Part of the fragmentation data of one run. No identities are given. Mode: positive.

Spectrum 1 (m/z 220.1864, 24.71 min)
71.0913;37
72.0887;8
85.0509;8
86.1154;5
95.1159;15
107.1228;36
108.0925;46
109.0458;23
121.0712;45
122.1514;95
135.0677;54
136.1057;74
148.1285;7
150.1449;100
163.1373;27
164.1130;68
175.2124;6
177.2054;34
178.1964;31
193.0059;7
202.2331;6
203.1499;21

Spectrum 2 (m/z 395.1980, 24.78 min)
95.0688;5
223.1805;4
233.1940;9
235.2205;5
247.2151;7
251.1071;4
255.2400;6
263.2250;5
277.2691;6
279.3393;6
293.3242;5
307.2135;16
311.2758;5
321.3472;18
331.3514;4
333.3497;6
335.3477;26
339.2383;9
349.4242;10
377.3285;100
378.3018;17
386.8854;5

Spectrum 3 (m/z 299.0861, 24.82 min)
167.1654;3
180.1339;3
186.1395;4
211.1879;3
246.2924;18
264.3146;58
265.2750;3
281.2526;91
282.2343;100

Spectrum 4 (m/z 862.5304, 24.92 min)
392.3528;7
597.6019;8
605.6721;7
614.9389;7
646.5574;7
655.6508;9
660.4902;13
676.5865;14
677.7670;48
678.6518;10
702.6219;15
707.3516;7
721.5563;28
741.5050;8
764.5173;11
774.7753;14
775.6447;37
777.6283;10
818.5488;9
826.9570;9
835.5157;9
844.7078;100

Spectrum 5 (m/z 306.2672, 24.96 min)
163.1598;4
165.0485;5
175.0376;3
182.1508;3
184.1923;3
191.2055;4
205.2346;3
236.2964;4
250.2596;4
261.2703;3
271.2551;43
288.2673;18
289.2690;100

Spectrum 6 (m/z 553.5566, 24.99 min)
270.2813;28
271.2871;54
272.2745;27
282.2760;51
283.2835;100
284.2791;58

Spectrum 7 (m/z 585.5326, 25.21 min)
181.0945;28
220.2054;15
229.1208;14
271.3048;33
279.2751;12
302.3349;17
305.3596;11
349.2777;24
391.2351;34
427.2433;42
443.7084;62
444.8428;100
491.6006;21
500.3533;14
501.3725;13
525.7187;10
529.5842;11
540.4150;21
547.7736;27
549.6470;21
567.6542;75
568.6009;76

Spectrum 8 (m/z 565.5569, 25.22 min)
266.2543;3
282.2973;53
283.2971;100
284.2694;55

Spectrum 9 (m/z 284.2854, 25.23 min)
247.2756;6
248.2701;12
249.2610;53
266.3079;19
267.2747;100

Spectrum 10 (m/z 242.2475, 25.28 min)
88.0523;4
102.0343;3
128.0580;9
144.1045;7
150.0813;6
182.0269;4
184.0592;4
189.1901;3
197.2086;10
199.2258;8
200.1292;12
206.1949;11
207.1839;31
224.1320;47
225.1254;100

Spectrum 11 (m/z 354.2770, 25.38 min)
97.1029;1
103.0366;9
111.1099;1
151.0631;2
152.0975;1
165.2068;1
175.0178;6
193.1221;1
194.1740;1
266.9482;20
278.2151;1
285.0596;8
292.3157;1
298.2959;1
312.3004;2
318.3674;4
319.2803;6
326.3596;20
336.3122;20
337.3410;11
339.1506;4
354.2809;100

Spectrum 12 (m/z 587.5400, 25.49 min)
132.0020;6
172.9292;7
195.1300;7
241.1597;7
271.2278;6
273.3130;5
287.3423;7
306.2749;7
353.2447;6
370.1734;8
450.4414;6
531.2640;100
532.2655;22
554.5580;6

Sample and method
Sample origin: Homo sapiens
Acquired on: LTQ Orbitrap Velos
Study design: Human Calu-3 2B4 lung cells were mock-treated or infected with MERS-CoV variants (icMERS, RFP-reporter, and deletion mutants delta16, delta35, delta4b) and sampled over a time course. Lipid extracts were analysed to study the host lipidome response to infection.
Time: 12 hours
Treatment: mock infection
Material: Calu-3 2B4 cells
Method: lipidomics, positive mode
Title: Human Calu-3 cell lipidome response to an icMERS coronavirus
